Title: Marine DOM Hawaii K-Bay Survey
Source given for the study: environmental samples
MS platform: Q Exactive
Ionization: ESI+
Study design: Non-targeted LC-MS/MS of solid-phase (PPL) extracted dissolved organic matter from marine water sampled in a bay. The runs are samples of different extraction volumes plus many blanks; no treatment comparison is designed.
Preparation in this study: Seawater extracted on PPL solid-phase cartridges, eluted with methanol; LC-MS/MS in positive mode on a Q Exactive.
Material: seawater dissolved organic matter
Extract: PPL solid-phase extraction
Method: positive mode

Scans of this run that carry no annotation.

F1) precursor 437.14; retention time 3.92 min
437.142 100
419.134 34
403.140 25
420.131 25
421.157 24
373.130 20
420.178 20
311.128 20
375.146 20
327.123 19
357.134 18
401.127 18
355.118 18
83.049 15
345.135 15
253.122 15
402.158 15
374.128 14
213.091 14
239.107 14
95.050 13
406.156 13

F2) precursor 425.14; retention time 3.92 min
425.140 100
409.153 71
391.143 65
345.134 61
373.128 53
407.132 48
327.122 45
361.130 44
408.131 40
363.146 39
241.123 36
391.101 35
255.102 34
227.107 34
343.118 33
299.127 33
408.177 32
389.121 32
285.112 32
213.091 31
173.096 30
257.117 29

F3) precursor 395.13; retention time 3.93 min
395.129 100
379.140 49
377.120 43
361.128 39
378.160 37
378.114 37
331.119 31
333.135 28
303.123 27
349.129 26
199.113 26
315.123 26
377.164 25
173.097 23
271.097 22
243.102 22
285.112 21
332.114 21
313.106 21
359.110 21
201.091 21
363.115 20

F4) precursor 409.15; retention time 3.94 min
409.152 100
392.130 48
391.144 33
375.148 29
373.129 24
327.122 24
393.164 24
257.118 24
211.112 24
329.139 23
345.135 23
346.132 21
392.183 21
374.123 21
377.130 20
363.148 20
285.112 20
299.129 19
364.143 19
357.134 18
111.044 18
213.091 18

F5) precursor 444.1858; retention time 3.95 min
409.156 100
391.143 83
86.097 73
363.147 66
345.134 65
427.162 50
409.109 49
201.091 47
349.128 47
391.091 47
299.127 45
373.129 45
317.138 45
245.081 43
345.095 41
363.107 41
303.122 41
331.116 37
257.117 36
381.119 36
327.121 35
189.091 35

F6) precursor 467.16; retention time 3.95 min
433.157 100
450.191 91
387.148 88
447.346 84
449.149 84
431.138 67
213.091 66
451.166 65
369.134 65
95.049 64
341.140 64
323.129 64
405.157 64
151.076 64
343.120 64
403.141 63
309.110 61
341.102 60
404.139 60
345.133 60
301.106 59
109.065 59

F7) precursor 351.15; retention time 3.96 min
351.149 100
334.130 50
333.141 40
319.129 40
274.108 34
306.135 33
287.129 24
288.125 23
157.101 23
305.141 22
227.107 20
241.122 20
259.134 20
316.120 19
199.112 18
245.116 18
187.112 18
334.167 17
273.117 17
292.117 17
173.096 17
260.129 17

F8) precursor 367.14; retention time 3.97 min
367.140 100
350.125 59
351.146 47
349.132 46
287.127 37
303.123 37
333.133 33
331.118 29
335.123 29
215.107 29
173.096 28
350.162 27
243.101 27
201.090 26
321.136 26
285.112 26
304.119 26
305.140 25
322.129 25
257.117 23
332.115 23
229.122 23

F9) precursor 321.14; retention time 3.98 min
321.141 100
304.119 38
303.129 31
276.121 21
173.096 20
258.113 19
182.081 19
304.155 19
289.117 19
215.105 18
304.186 18
138.055 16
275.132 16
244.097 16
201.092 16
157.101 15
187.075 15
289.155 15
129.102 15
107.086 14
124.076 14
138.091 14

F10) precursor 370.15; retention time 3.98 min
335.112 100
353.122 87
289.107 73
307.117 66
335.149 62
289.143 55
317.108 46
317.139 45
215.107 44
163.133 42
370.146 42
189.091 40
261.112 40
243.101 39
293.103 37
247.096 37
205.086 36
159.081 36
325.127 35
233.116 34
201.091 34
219.101 33

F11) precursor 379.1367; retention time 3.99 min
379.140 100
361.132 39
362.124 39
362.165 30
315.123 29
363.149 21
334.128 19
316.121 19
301.108 19
227.107 18
333.136 18
269.117 18
273.113 17
347.122 17
199.112 16
344.151 16
297.112 15
303.131 15
345.137 14
255.102 14
344.113 14
287.129 14

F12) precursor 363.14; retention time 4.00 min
346.133 100
345.140 86
318.135 48
303.129 48
331.128 47
299.128 43
317.143 41
271.133 39
157.101 37
211.112 37
215.107 37
346.167 36
109.065 36
328.120 36
197.096 35
327.125 35
300.125 35
185.096 35
95.049 34
183.117 33
225.091 31
171.117 31

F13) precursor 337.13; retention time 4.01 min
337.131 100
320.114 46
319.122 42
293.149 41
320.151 41
273.112 35
292.120 29
291.126 27
305.112 25
231.101 24
199.112 22
185.096 22
321.140 22
301.108 21
203.107 20
245.115 20
157.101 20
119.085 19
171.116 19
319.159 19
274.108 18
232.098 18

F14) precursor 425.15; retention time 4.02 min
391.140 100
409.152 84
373.128 74
345.133 71
363.146 53
407.135 52
299.127 52
361.127 48
301.106 47
327.123 44
408.131 44
362.125 42
215.107 40
273.112 39
408.180 38
317.138 38
227.107 37
390.122 36
271.133 36
255.103 35
201.091 35
287.128 34

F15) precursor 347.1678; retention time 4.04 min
347.168 100
185.115 13
186.118 1
316.193 1
330.139 1
301.145 1
171.099 1
329.142 1
149.060 1
107.085 1
313.127 1
119.086 1
295.118 1
161.096 1
167.070 1
303.132 1
329.106 1
169.101 1
109.065 1
163.075 1
83.049 1
199.112 1

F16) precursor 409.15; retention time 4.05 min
409.150 100
391.143 38
392.130 37
393.161 31
375.148 29
329.138 27
346.132 26
345.134 25
374.125 24
299.128 24
327.123 22
373.127 21
257.118 21
357.134 21
347.151 21
285.113 20
95.049 19
255.139 19
303.124 18
243.101 18
392.175 18
215.107 18

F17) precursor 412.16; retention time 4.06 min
377.121 100
395.130 90
349.128 87
331.117 77
285.111 58
303.122 53
412.160 49
271.096 48
359.149 46
377.167 46
215.107 43
289.107 43
257.117 43
313.106 42
359.112 40
317.102 40
243.102 39
335.115 38
287.128 36
173.096 35
109.065 34
229.123 34

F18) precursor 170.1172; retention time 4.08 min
125.096 100
107.086 95
97.101 91
83.086 77
170.118 60
124.112 49
135.080 39
79.054 39
100.112 33
142.123 31
153.091 24
93.070 23
89.071 22
142.146 20
111.081 20
81.070 17
86.060 13
109.101 12
148.019 12
108.089 10
111.044 10
126.099 10

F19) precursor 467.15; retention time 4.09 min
467.151 100
433.154 54
450.141 52
212.119 43
369.134 41
415.139 40
449.311 39
403.140 39
211.112 35
447.346 32
109.065 32
387.145 32
341.138 30
385.128 29
449.149 29
97.065 27
405.158 27
451.169 26
124.075 26
271.097 25
227.107 24
203.106 24

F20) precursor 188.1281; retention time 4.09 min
170.118 100
125.096 41
107.086 37
97.101 30
135.080 26
142.123 21
153.091 19
83.086 16
124.112 15
171.121 13
152.107 9
79.054 8
93.070 6
126.100 5
108.089 4
136.084 4
111.080 3
118.086 3
81.070 3
109.101 3
171.102 3
98.105 3

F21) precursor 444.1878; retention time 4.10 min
391.141 100
409.155 86
345.133 68
363.149 62
331.118 60
86.096 51
409.110 45
427.171 42
363.102 41
317.139 39
373.129 38
215.107 38
111.044 37
243.102 36
381.156 34
381.117 34
257.117 33
151.075 33
289.107 33
349.129 32
109.065 32
125.060 32

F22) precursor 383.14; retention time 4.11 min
349.129 100
367.139 72
331.117 57
303.123 56
321.134 54
319.118 45
257.117 43
365.121 41
229.122 41
231.102 39
243.102 39
285.112 38
366.161 38
366.114 37
187.112 35
320.116 35
199.111 35
215.107 34
173.096 34
259.096 34
301.107 32
348.148 32

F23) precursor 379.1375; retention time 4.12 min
379.140 100
361.131 31
362.122 28
362.165 27
315.123 23
333.135 21
343.119 19
303.133 18
363.149 18
287.129 18
273.113 16
269.117 15
347.121 15
213.091 15
255.101 15
316.121 15
173.096 14
348.147 14
361.178 14
227.107 14
183.117 14
345.136 14

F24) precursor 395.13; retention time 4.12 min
395.129 100
379.140 39
361.126 34
378.161 31
315.122 30
377.118 27
378.121 26
333.134 26
359.152 24
331.116 23
313.143 23
331.155 22
313.106 21
211.112 21
241.123 20
360.150 20
349.129 20
201.091 20
332.114 19
173.096 18
185.096 18
271.097 18

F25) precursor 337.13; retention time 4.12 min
337.130 100
320.114 50
320.151 43
319.122 37
273.113 35
305.111 29
321.135 24
292.119 23
291.125 23
245.114 21
274.109 21
185.096 20
203.106 20
159.117 19
302.140 18
293.151 18
157.101 17
215.106 17
319.162 17
302.102 17
227.107 17
229.122 17

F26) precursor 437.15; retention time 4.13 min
420.177 100
419.128 87
421.154 69
419.178 57
109.065 57
375.146 54
402.158 54
373.130 53
420.127 52
401.124 52
403.140 51
385.127 51
357.134 50
99.044 50
173.096 49
392.137 49
311.128 48
239.106 48
255.138 47
327.124 47
241.122 46
283.133 46

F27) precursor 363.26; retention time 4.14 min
363.265 100
346.131 4
345.139 3
328.122 3
300.122 2
331.128 2
318.135 2
264.195 2
346.168 2
149.024 2
147.080 2
120.081 2
211.112 2
271.134 2
299.128 2
327.124 2
227.107 2
257.117 2
199.112 2
183.117 2
93.070 2
95.049 2

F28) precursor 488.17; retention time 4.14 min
453.138 100
488.164 94
86.097 93
447.346 81
407.136 79
173.096 72
135.080 72
361.130 70
417.158 69
161.096 67
389.121 67
83.049 67
283.096 66
107.085 65
175.076 64
313.105 61
343.118 59
127.039 53
417.110 47
435.173 45
151.076 41
227.107 40

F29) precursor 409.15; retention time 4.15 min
409.150 100
392.133 50
391.141 33
393.161 33
375.146 26
241.123 25
373.127 25
327.123 24
329.138 23
303.122 23
347.150 23
285.112 22
213.091 21
345.136 21
299.127 21
253.122 21
239.107 20
257.116 20
283.132 20
374.122 18
201.091 18
332.117 18

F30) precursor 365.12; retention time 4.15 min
365.123 100
348.146 43
347.158 31
349.132 27
347.112 26
333.144 23
301.144 23
126.055 22
302.141 22
303.124 21
330.135 20
185.097 20
319.119 20
199.112 20
301.109 20
213.092 19
320.151 19
273.113 19
229.122 18
189.091 18
259.097 17
348.102 17

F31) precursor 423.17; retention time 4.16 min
423.175 100
406.154 81
407.128 59
389.119 57
388.144 49
341.141 44
405.164 44
331.115 40
343.154 40
211.112 40
299.128 39
360.150 39
343.122 38
392.137 36
359.151 36
405.121 36
361.129 35
389.162 34
345.135 32
83.049 32
271.133 32
239.107 32

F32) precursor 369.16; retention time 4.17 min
352.141 100
335.112 89
335.149 85
353.123 70
289.107 68
307.117 67
353.161 66
245.116 56
317.138 54
261.111 53
305.139 52
289.142 51
333.134 50
231.101 50
306.136 49
199.112 47
215.107 47
189.091 46
203.106 46
173.096 46
351.150 45
287.128 45

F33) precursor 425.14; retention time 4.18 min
425.139 100
391.140 73
345.134 63
409.151 58
363.144 48
373.127 43
407.134 43
299.128 39
257.117 38
327.123 36
241.122 33
361.128 31
315.123 31
343.118 31
301.107 31
408.122 31
239.108 29
245.117 29
255.100 29
273.112 29
349.129 28
147.080 28

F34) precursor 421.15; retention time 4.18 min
421.150 100
403.139 27
404.131 22
357.134 21
385.129 13
358.132 13
390.118 12
405.159 12
163.075 11
269.118 11
213.092 11
124.076 11
375.146 11
386.124 11
313.143 10
343.120 10
359.151 10
311.128 10
387.145 10
225.127 10
253.122 9
83.049 9

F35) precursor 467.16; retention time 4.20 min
196.097 100
433.150 77
447.347 65
369.131 58
451.166 54
387.145 50
222.076 50
405.156 49
210.076 46
109.065 45
415.139 44
450.142 43
449.146 40
164.070 39
283.133 38
213.091 38
197.098 35
163.075 35
341.139 35
173.096 34
417.127 34
373.132 34

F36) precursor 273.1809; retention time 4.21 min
114.091 100
224.128 82
256.154 79
96.081 55
206.118 47
129.091 45
228.159 39
128.071 20
100.076 18
257.158 18
225.132 15
146.118 14
178.123 13
111.044 11
207.121 8
180.138 7
229.162 7
115.095 6
97.065 6
97.084 5
109.065 4
239.091 4

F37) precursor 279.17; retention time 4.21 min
120.081 100
279.170 12
121.084 12
86.097 9
262.108 6
234.112 5
262.144 4
173.096 3
190.123 3
124.076 3
132.102 3
149.024 3
145.101 2
220.098 2
91.054 2
247.108 2
261.117 2
93.070 2
216.103 2

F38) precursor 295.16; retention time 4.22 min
295.163 100
278.138 9
189.091 5
278.104 5
246.113 5
203.106 4
161.096 4
231.101 4
147.080 4
264.121 4
218.117 4
250.106 3
277.107 3
249.110 3
232.097 3
187.112 3
101.060 3
87.044 3
145.101 3
107.086 3
121.065 3
105.070 3

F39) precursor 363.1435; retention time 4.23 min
363.146 100
345.138 31
346.129 29
317.142 20
299.128 18
332.112 17
318.136 16
346.167 14
213.128 14
95.049 13
123.080 13
119.085 13
159.080 13
253.123 13
211.111 13
173.096 13
109.065 12
183.117 12
171.116 12
243.102 11
331.127 11
145.101 11

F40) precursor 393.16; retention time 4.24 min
393.156 100
376.138 34
375.146 31
329.139 22
357.136 18
330.136 18
347.151 17
375.102 17
362.125 15
269.117 15
376.186 15
348.148 15
315.124 14
227.107 14
241.123 14
199.112 14
377.164 13
157.101 13
183.116 13
311.128 13
361.136 12
135.081 12

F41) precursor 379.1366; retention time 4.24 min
379.139 100
361.130 35
362.123 26
303.133 24
333.135 21
362.167 18
363.148 18
227.106 18
330.096 18
315.124 17
274.107 17
343.117 16
316.120 15
269.118 15
199.112 14
348.107 14
213.090 14
345.131 14
334.128 14
347.122 14
201.090 14
159.080 13

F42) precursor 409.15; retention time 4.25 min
409.150 100
391.142 51
392.130 37
393.160 30
375.147 30
329.138 26
345.134 24
346.132 21
257.118 21
327.122 20
331.118 20
241.122 20
357.134 19
227.107 19
229.122 18
373.127 18
392.176 18
201.090 18
299.128 18
285.112 17
239.108 17
255.138 17

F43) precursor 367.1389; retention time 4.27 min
367.139 100
351.145 60
349.130 59
350.122 54
291.133 50
333.134 45
303.123 43
318.097 38
173.096 36
335.122 35
350.166 33
287.127 32
331.118 32
323.161 31
304.120 30
246.112 29
289.108 29
261.112 28
215.108 27
243.102 27
275.128 26
285.112 26

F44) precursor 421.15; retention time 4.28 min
421.149 100
403.139 24
404.129 23
357.134 20
109.065 16
405.161 16
404.183 16
227.107 15
375.147 15
385.130 14
358.129 14
201.091 13
269.117 13
389.130 12
343.121 12
86.097 12
125.060 11
147.080 11
213.091 11
376.143 11
243.103 11
93.070 11

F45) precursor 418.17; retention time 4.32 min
383.134 100
401.117 87
365.121 86
337.129 82
305.103 54
401.170 52
319.116 51
157.101 47
173.096 47
355.153 44
217.086 43
373.130 43
323.112 41
109.065 39
125.060 38
301.107 38
111.044 37
161.060 37
277.108 37
384.138 36
227.107 36
135.080 36

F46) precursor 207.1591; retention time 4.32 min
131.107 100
84.960 45
117.091 28
184.969 16
143.997 16
164.071 12
149.060 9
132.110 9
190.086 9
102.970 9
148.075 8
125.986 8
99.081 7
162.092 6
81.070 4
120.081 4
105.070 4
174.985 4
119.085 3
136.076 3
120.981 3
207.158 2

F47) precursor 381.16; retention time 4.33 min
381.155 100
363.148 68
364.140 63
301.143 48
365.166 47
317.139 43
299.127 42
347.113 42
345.134 41
365.118 40
229.121 38
257.117 37
185.096 36
273.112 35
349.141 34
215.107 34
319.117 33
347.147 33
301.107 31
159.081 31
189.091 30
285.112 30

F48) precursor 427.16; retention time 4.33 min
393.163 100
393.110 99
329.138 77
347.112 72
375.146 70
347.149 66
411.128 56
365.122 55
215.106 51
411.167 50
375.101 50
285.112 46
301.143 45
365.164 45
410.142 44
303.123 44
257.117 44
243.102 42
363.145 41
357.134 41
201.091 40
392.135 40

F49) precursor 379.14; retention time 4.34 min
379.139 100
361.129 29
362.121 24
362.166 24
347.122 23
348.145 23
333.134 23
315.123 22
363.147 21
334.128 19
301.107 18
343.118 18
241.123 17
227.107 17
316.121 17
317.139 16
361.174 16
303.132 16
199.111 16
297.112 16
287.129 15
213.091 15

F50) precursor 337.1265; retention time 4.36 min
337.129 100
320.151 50
273.113 33
319.120 33
320.114 33
292.119 29
319.159 25
171.116 25
291.125 25
231.101 24
246.112 24
229.122 23
187.112 23
157.102 22
145.101 21
199.112 21
164.071 21
274.111 21
215.108 21
245.114 21
227.106 21
301.107 20

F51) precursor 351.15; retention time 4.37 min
351.146 100
333.135 54
334.130 50
306.135 34
287.128 34
319.127 33
305.140 29
259.133 26
334.166 25
303.132 25
315.122 25
199.111 24
288.126 24
227.107 24
320.111 22
157.101 22
245.116 22
241.122 22
213.091 21
335.154 21
316.120 21
187.112 20

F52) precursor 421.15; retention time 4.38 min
421.149 100
403.140 19
404.128 19
357.134 16
269.117 13
405.159 11
201.091 11
404.179 10
215.107 10
329.141 10
163.076 9
358.132 9
387.147 9
375.146 9
227.107 9
389.130 9
385.130 9
311.128 9
105.070 9
376.144 8
83.049 8
315.125 8

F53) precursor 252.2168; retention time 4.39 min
131.107 100
207.159 69
117.091 23
208.163 11
132.110 8
252.218 7
118.094 5
189.149 5
175.133 4
119.086 3
207.102 3
105.070 3
235.097 3
147.080 3
175.076 3
121.065 3
193.086 3
123.081 3
247.049 3
234.114 3
161.096 3
189.091 3

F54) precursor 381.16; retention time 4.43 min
381.156 100
364.141 54
363.146 54
365.122 47
317.140 47
301.143 47
345.134 45
365.162 41
347.148 40
215.107 37
257.117 37
299.128 37
347.118 36
231.101 34
157.101 34
229.122 34
271.133 34
349.139 32
171.117 29
109.065 29
346.131 29
213.092 28

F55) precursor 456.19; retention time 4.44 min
375.144 100
421.151 99
403.136 93
357.133 89
361.128 64
439.167 62
438.339 59
447.345 58
315.122 55
83.049 52
347.149 50
329.138 47
393.117 46
343.119 46
393.157 45
311.127 44
297.111 43
191.070 42
422.152 42
163.075 41
271.133 39
189.092 39

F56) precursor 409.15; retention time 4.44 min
409.149 100
375.147 39
391.140 37
393.159 37
345.135 35
392.130 30
299.127 29
327.123 27
346.132 25
347.150 23
239.108 22
392.181 22
197.097 21
357.134 21
331.117 21
373.128 20
227.107 20
329.138 20
283.132 20
243.102 19
257.117 19
285.112 19

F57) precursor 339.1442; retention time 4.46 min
339.145 100
322.130 81
275.128 53
215.107 52
321.135 44
305.138 41
173.097 40
187.112 40
294.134 38
262.108 38
201.092 37
257.117 37
177.091 36
163.134 35
304.120 35
323.151 35
293.140 35
229.122 34
233.117 34
308.112 34
189.091 33
109.065 32

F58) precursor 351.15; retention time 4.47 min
351.146 100
334.130 68
333.135 60
306.135 36
287.128 35
305.139 33
171.117 33
303.132 33
319.128 32
227.107 31
245.116 29
315.123 28
334.166 27
199.112 26
288.125 24
187.112 24
241.123 23
161.096 23
217.123 23
157.101 23
320.115 22
215.108 22

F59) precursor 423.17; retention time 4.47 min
423.171 100
406.151 55
405.161 45
359.152 43
389.117 42
387.146 41
341.139 37
299.127 36
407.136 35
389.168 33
241.122 33
253.124 31
388.142 30
109.065 30
239.107 30
295.133 29
343.119 29
343.152 28
361.126 28
371.149 28
173.096 28
211.113 27

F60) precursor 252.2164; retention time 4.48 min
131.107 100
207.159 67
117.091 21
132.110 10
208.162 10
252.217 9
189.149 5
118.094 4
175.133 3
99.080 3
247.050 2
